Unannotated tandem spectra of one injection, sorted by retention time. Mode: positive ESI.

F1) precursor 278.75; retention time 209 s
166.59 100
204.55 98
148.83 94
234.56 67
221.96 31
252.56 21
245.86 12
266.95 11
261.84 10
183.02 9
232.87 5

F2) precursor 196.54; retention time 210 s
163.70 100
181.35 60
178.81 7
164.88 4

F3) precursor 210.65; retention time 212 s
177.58 100
191.89 56
196.49 52
192.75 40
122.56 31
174.53 24
127.01 24
106.34 20
181.50 20
149.04 17
197.37 9
166.84 9
195.29 9
168.79 7
164.92 5
163.63 5
182.63 4

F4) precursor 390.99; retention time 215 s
148.97 100
278.67 77
166.82 56
260.33 12
372.18 9
112.60 9
166.12 6
259.11 6
288.51 5
149.64 4
298.87 3

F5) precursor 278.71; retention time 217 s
204.62 100
250.10 27
236.08 22
264.14 19
231.31 19
260.84 14
148.95 14
230.44 13
263.34 11
268.48 8
113.44 4
166.77 4

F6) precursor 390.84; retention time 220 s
148.98 100
278.73 65
166.66 45
260.49 13
371.81 7
362.42 5
148.08 4
319.24 3

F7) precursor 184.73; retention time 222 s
166.75 100
156.91 98
110.92 37
150.75 33
143.12 22
140.48 19
169.92 16
151.99 15
98.72 15
145.46 9
152.81 8
108.86 8
120.68 7

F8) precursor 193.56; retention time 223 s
179.58 100
161.71 34
178.74 28
174.95 19
193.57 18
160.45 16
175.63 14
146.31 14
153.66 13
134.69 10
124.90 9
57.83 7
190.72 5

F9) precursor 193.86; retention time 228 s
179.65 100
161.71 92
160.80 11
164.60 10
177.19 9
193.72 7
136.91 6
86.93 6
185.73 3

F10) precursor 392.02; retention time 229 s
148.97 100
278.70 80
166.76 28
260.18 14
150.07 13
279.80 12
112.37 6
349.30 6
358.93 4
167.74 3
320.33 3

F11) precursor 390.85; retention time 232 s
149.01 100
278.68 61
166.81 33
260.50 15
297.25 8
293.43 7
112.26 6
232.48 6
257.70 5
274.83 4
298.81 4

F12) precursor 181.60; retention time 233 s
167.48 100
104.79 43
148.68 32
162.97 25
117.66 25
163.88 24
166.64 21
135.86 20
120.93 18
95.04 13
137.07 9
150.93 8
164.94 8
123.82 6
145.04 6
152.76 6
122.96 5
149.60 3

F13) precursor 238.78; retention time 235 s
162.91 100
206.60 22
209.71 21
192.06 13
176.99 10
220.68 7

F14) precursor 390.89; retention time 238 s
148.99 100
278.60 65
166.70 28
258.62 8
260.70 8
166.09 7
372.34 6
259.82 5
355.08 4

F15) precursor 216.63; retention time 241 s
198.85 100
169.75 24
200.72 21
197.76 12
188.76 10
123.11 10
127.79 7
186.79 6
180.89 5
131.10 5
183.70 5

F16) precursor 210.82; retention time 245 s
148.81 100
192.78 46
178.64 31
126.24 20
141.02 19
174.47 19
198.42 13
196.53 10
147.23 5
131.13 3

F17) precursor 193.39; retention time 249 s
179.57 100
178.59 45
161.69 33
164.56 12
122.88 9
160.71 9
57.90 8
174.82 5
147.10 4
153.52 4
133.24 3
80.86 3

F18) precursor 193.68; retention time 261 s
179.67 100
161.59 85
178.84 48
116.47 13
70.98 10
193.70 10
159.00 6
163.55 6
174.89 6
176.52 5
131.68 3

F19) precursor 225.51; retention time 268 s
180.75 100
178.77 85
213.93 83
148.52 62
207.79 58
133.46 41
209.15 39
162.82 21
225.78 13
175.92 10

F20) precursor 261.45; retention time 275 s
229.05 100
243.45 71
233.52 60
177.09 54
184.42 53
242.81 53
144.95 53
248.19 37
181.03 36
244.81 30
246.78 22
232.57 20
251.74 16
213.62 12

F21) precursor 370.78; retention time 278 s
354.86 100
284.65 35
355.49 15
333.90 8
360.43 6
362.92 6
251.36 4

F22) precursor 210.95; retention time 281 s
148.97 100
210.85 35
126.36 17
192.74 12
175.12 11
183.81 10
196.06 9
84.28 8
166.63 8
178.74 5
122.71 5
147.93 5
184.52 5
150.91 4
157.81 4
193.72 4

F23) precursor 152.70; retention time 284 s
134.71 100
133.95 20
94.89 11
70.73 8
124.88 6
81.80 5
82.95 4

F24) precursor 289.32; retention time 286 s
289.52 100
274.03 35
276.47 26
188.95 21
237.70 10
214.90 10
271.48 6
272.43 3

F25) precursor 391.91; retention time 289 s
148.97 100
278.75 84
166.78 41
260.38 23
163.03 14
310.37 12
261.43 7
279.83 7
277.94 6
150.09 5
302.58 5
362.44 3

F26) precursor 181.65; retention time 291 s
162.78 100
167.72 58
166.44 49
104.85 31
163.74 23
122.88 23
135.71 17
149.61 14
72.82 11
167.04 10
109.95 6
164.82 6
79.18 5
120.75 3

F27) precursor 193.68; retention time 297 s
179.58 100
161.76 40
160.86 13
150.18 8
178.58 7
116.56 4
176.92 4
72.77 4
104.78 3

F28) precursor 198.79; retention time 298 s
166.72 100
162.75 59
179.82 42
180.64 41
183.74 29
183.07 26
155.66 25
165.57 24
110.66 23
153.10 15
84.65 15
150.55 12
170.56 9

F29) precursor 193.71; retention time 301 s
161.54 100
179.59 97
178.60 14
175.03 14
193.63 10
148.51 7
147.63 5
162.16 3
122.60 3

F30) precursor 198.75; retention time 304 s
166.68 100
128.84 43
114.86 16
99.80 12
183.72 11
198.97 11
163.34 11
92.61 11
68.44 7
180.62 5
81.05 4

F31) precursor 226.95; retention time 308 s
208.61 100
105.46 33
181.17 32
227.12 19
190.04 18
198.76 17
158.90 15
216.32 14
212.88 11
177.11 11
120.71 9
100.99 9
162.71 8
108.95 8
140.98 6
209.67 5
134.77 5

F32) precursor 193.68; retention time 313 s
179.67 100
161.69 58
178.83 28
174.86 12
185.26 12
146.74 8
72.63 7
131.95 5
164.49 5
114.78 5
183.46 3

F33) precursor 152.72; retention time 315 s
134.73 100
138.65 14
133.98 11
109.05 11
92.33 9
137.79 8
96.96 7
124.60 6

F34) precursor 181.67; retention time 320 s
167.55 100
162.91 99
149.77 35
104.79 31
122.86 31
164.02 21
80.92 19
165.94 18
164.99 16
138.69 16
178.79 14
106.43 6
182.02 4

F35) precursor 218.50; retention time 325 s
200.85 100
199.87 52
203.10 32
79.05 32
130.23 27
112.04 20
218.74 11
182.60 10
203.74 7
147.61 7
125.50 6
128.77 5

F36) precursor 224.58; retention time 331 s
177.79 100
178.82 86
147.56 38
207.59 31
195.46 27
177.05 27
180.70 26
209.55 25
192.19 24
210.86 17
206.77 15
196.29 13
163.39 11
132.82 10
211.84 7
221.83 6
149.84 5

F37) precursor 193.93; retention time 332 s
179.61 100
161.63 75
176.57 18
115.95 5
158.56 4
135.16 4
194.05 3

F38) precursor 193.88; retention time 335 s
179.66 100
161.65 75
179.03 14
176.24 10
160.54 6
149.10 5

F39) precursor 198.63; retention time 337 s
166.62 100
165.58 81
188.69 77
181.02 43
108.96 30
162.07 25
110.40 16
170.06 10
162.72 10
149.01 8
134.83 8
196.99 6
150.81 6
179.79 5
152.86 5
184.39 5

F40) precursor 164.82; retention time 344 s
149.58 100
133.69 55
131.71 47
132.82 35
150.67 20
117.48 18
105.11 17
109.69 16
146.83 15
134.80 13
135.79 12
120.65 11
86.66 10
123.03 9
119.55 7

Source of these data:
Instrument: LCQ Advantage
Run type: medium control
Treatment: untreated
Project: Biofilm inhibitor taurolithocholic acid alters colony morphology, specialized metabolism, and virulence of Pseudomonas aeruginosa
Repository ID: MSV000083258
